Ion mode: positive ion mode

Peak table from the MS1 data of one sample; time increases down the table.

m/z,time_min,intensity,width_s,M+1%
117.940,17.95,3.6e1,18,-
410.744,17.95,2.5e1,3,-
572.636,17.95,1.7e1,7,-
472.759,17.96,1.4e1,4,-
125.469,17.96,1.3e1,6,-
148.475,17.96,1.2e1,6,-
142.965,17.97,5.0e1,7,-
129.959,17.97,1.7e1,10,-
187.950,17.97,1.7e1,3,-
699.545,17.97,1.4e1,8,-
194.926,17.97,1.1e1,5,-
127.966,17.97,1.1e1,4,-
159.965,17.98,5.2e1,4,-
191.924,17.98,2.1e1,4,-
133.971,17.98,2.1e1,9,-
125.474,17.98,2.0e1,5,-
325.316,17.98,8.1e0,3,-
131.936,17.99,1.9e1,5,-
304.884,17.99,1.9e1,6,-
208.409,17.99,8.1e0,3,-
623.602,17.99,7.1e0,3,-
385.804,18.00,5.5e1,12,-
223.906,18.00,2.4e1,5,-
406.764,18.00,1.3e1,7,-
338.826,18.00,4.7e1,5,-
185.960,18.00,4.0e1,7,-
127.459,18.00,1.8e1,13,-
173.946,18.00,1.7e1,8,-
200.999,18.00,1.2e1,3,-
148.469,18.00,9.1e0,9,-
132.978,18.00,8.1e0,8,-
210.921,18.01,4.8e1,11,-
156.972,18.01,4.4e1,5,-
309.830,18.01,3.0e1,8,-
249.381,18.01,2.1e1,6,-
502.724,18.01,1.3e1,6,-
305.859,18.02,3.8e1,4,-
149.954,18.02,2.6e1,3,-
172.950,18.02,1.2e1,5,-
103.961,18.02,9.1e0,7,-
282.839,18.02,8.2e0,4,-
303.871,18.03,3.9e1,7,-
125.473,18.03,2.2e1,4,-
262.853,18.03,1.9e1,4,-
140.992,18.03,1.3e1,4,-
375.774,18.03,8.0e0,7,-
104.963,18.03,6.1e0,3,-
350.850,18.04,2.8e1,3,-
140.958,18.04,2.1e1,6,-
155.990,18.04,2.1e1,6,-
127.972,18.04,9.8e0,4,-
224.897,18.04,7.9e0,3,-
414.718,18.05,4.7e1,8,-
310.835,18.05,4.1e1,15,-
256.882,18.05,2.1e1,7,-
578.620,18.05,1.9e1,5,-
415.737,18.05,1.6e1,7,-
574.612,18.05,1.4e1,3,-
187.959,18.05,1.4e1,11,-
165.448,18.05,4.3e1,9,-
386.808,18.05,2.8e1,14,-
185.913,18.05,2.1e1,11,-
152.996,18.05,1.9e1,6,-
111.524,18.05,1.0e1,3,-
222.900,18.05,8.9e0,6,-
582.642,18.05,8.1e0,5,-
110.524,18.06,1.9e1,3,-
422.755,18.06,9.1e0,4,-
398.258,18.06,7.1e0,6,-
334.855,18.07,5.3e1,15,-
133.975,18.07,2.0e1,6,-
225.891,18.07,1.7e1,5,-
136.467,18.07,1.6e1,3,-
183.987,18.08,2.1e1,3,-
134.479,18.08,1.7e1,10,-
186.466,18.08,1.2e1,3,-
486.746,18.08,1.1e1,3,-
191.928,18.08,9.1e0,5,-
238.939,18.08,9.1e0,4,-
649.545,18.08,6.1e0,3,-
146.974,18.11,1.5e1,3,-
138.997,18.11,1.3e1,4,-
144.936,18.11,1.9e1,11,-
100.511,18.11,1.6e1,5,-
159.969,18.12,5.1e1,19,-
338.831,18.12,3.4e1,5,-
285.886,18.12,1.1e1,5,-
160.964,18.12,9.1e0,6,-
532.644,18.13,1.1e1,6,-
531.724,18.14,9.1e0,4,-
263.856,18.15,3.2e1,5,-
275.880,18.15,3.1e1,5,-
259.883,18.15,3.0e1,5,-
244.870,18.15,1.8e1,5,-
334.850,18.16,5.0e1,5,-
147.967,18.16,2.2e1,4,-
293.834,18.16,5.6e1,6,-
363.771,18.16,3.2e1,15,-
100.513,18.16,1.6e1,8,-
249.381,18.17,1.0e1,5,-
124.962,18.18,7.1e0,6,-
355.818,18.18,6.1e0,4,-
375.769,18.18,6.1e0,3,-
134.476,18.19,1.0e1,6,-
413.747,18.19,6.0e0,5,-
117.937,18.20,2.7e1,4,-
340.816,18.20,8.1e0,4,-
145.931,18.22,3.6e1,11,-
223.903,18.22,1.0e1,5,-
318.784,18.22,2.3e1,6,-
217.864,18.23,1.4e1,5,-
125.474,18.23,1.2e1,3,-
288.884,18.23,1.1e1,4,-
183.995,18.23,9.1e0,4,-
185.917,18.24,9.5e0,7,-
456.727,18.24,6.1e0,5,-
108.965,18.25,1.2e1,5,-
107.961,18.25,7.1e0,4,-
101.971,18.27,1.2e1,4,-
135.945,18.27,8.8e0,5,-
143.962,18.27,4.8e1,4,-
115.971,18.27,4.2e1,22,-
111.023,18.27,3.3e1,8,-
455.744,18.27,1.0e1,6,-
129.962,18.27,1.0e1,6,-
131.930,18.27,6.1e0,4,-
203.399,18.27,5.7e0,6,-
139.028,18.28,1.1e1,4,-
310.834,18.30,3.1e1,17,-
242.882,18.30,1.5e1,6,-
153.941,18.30,1.1e1,7,-
144.982,18.31,1.0e1,4,-
334.849,18.32,2.8e1,4,-
256.889,18.32,1.3e1,4,-
147.969,18.32,7.1e0,5,-
137.961,18.32,5.6e0,6,-
338.831,18.32,3.1e1,4,-
275.885,18.32,1.7e1,4,-
100.935,18.32,1.3e1,9,-
171.989,18.32,9.1e0,5,-
211.921,18.32,6.1e0,11,-
110.019,18.33,2.2e1,7,-
137.965,18.33,1.0e1,7,-
159.966,18.34,3.9e1,9,-
234.936,18.34,2.8e1,10,-
112.965,18.35,1.9e1,3,-
210.918,18.35,1.3e1,5,-
369.731,18.36,9.1e0,4,-
145.937,18.37,3.8e1,4,-
270.876,18.37,7.1e0,4,-
509.682,18.37,6.1e0,4,-
143.958,18.38,4.1e1,4,-
263.862,18.38,2.6e1,5,-
100.515,18.38,1.4e1,4,-
125.966,18.38,1.2e1,2,-
110.025,18.38,1.2e1,8,-
163.938,18.38,1.0e1,4,-
187.961,18.38,8.1e0,3,-
124.960,18.41,7.1e0,5,-
145.932,18.42,3.6e1,4,-
101.974,18.42,7.1e0,6,-
193.919,18.43,5.2e1,12,-
108.970,18.43,8.1e0,10,-
275.880,18.43,1.3e1,3,-
311.832,18.43,9.1e0,7,-
102.098,18.43,6.6e0,6,-
112.964,18.44,2.0e1,11,-
111.023,18.44,1.7e1,7,-
412.742,18.44,8.8e0,4,-
277.874,18.44,6.1e0,4,-
100.936,18.46,1.9e1,4,-
163.946,18.46,1.6e1,6,-
246.859,18.47,4.7e1,15,-
111.976,18.47,3.0e1,3,-
145.936,18.48,4.3e1,4,-
410.755,18.48,1.1e1,2,-
217.860,18.49,1.2e1,4,-
137.971,18.49,1.1e1,3,-
117.942,18.51,3.2e1,3,-
115.964,18.54,2.1e1,3,-
160.976,18.54,6.1e0,4,-
163.942,18.55,1.2e1,4,-
291.849,18.55,7.1e0,10,-
263.856,18.56,2.8e1,9,-
210.922,18.56,1.3e1,7,-
135.947,18.59,2.5e1,14,-
111.975,18.61,1.8e1,7,-
182.970,18.62,1.7e1,4,-
406.758,18.62,6.1e0,4,-
146.937,18.63,2.6e1,4,-
107.956,18.63,1.9e1,11,-
117.939,18.65,4.2e1,12,-
258.877,18.65,4.1e1,9,-
263.851,18.65,2.1e1,4,-
112.965,18.66,1.6e1,8,-
156.966,18.66,1.2e1,6,-
158.010,18.67,1.3e1,3,-
146.941,18.68,3.2e1,24,-
139.965,18.68,2.9e1,3,-
114.972,18.68,1.7e1,9,-
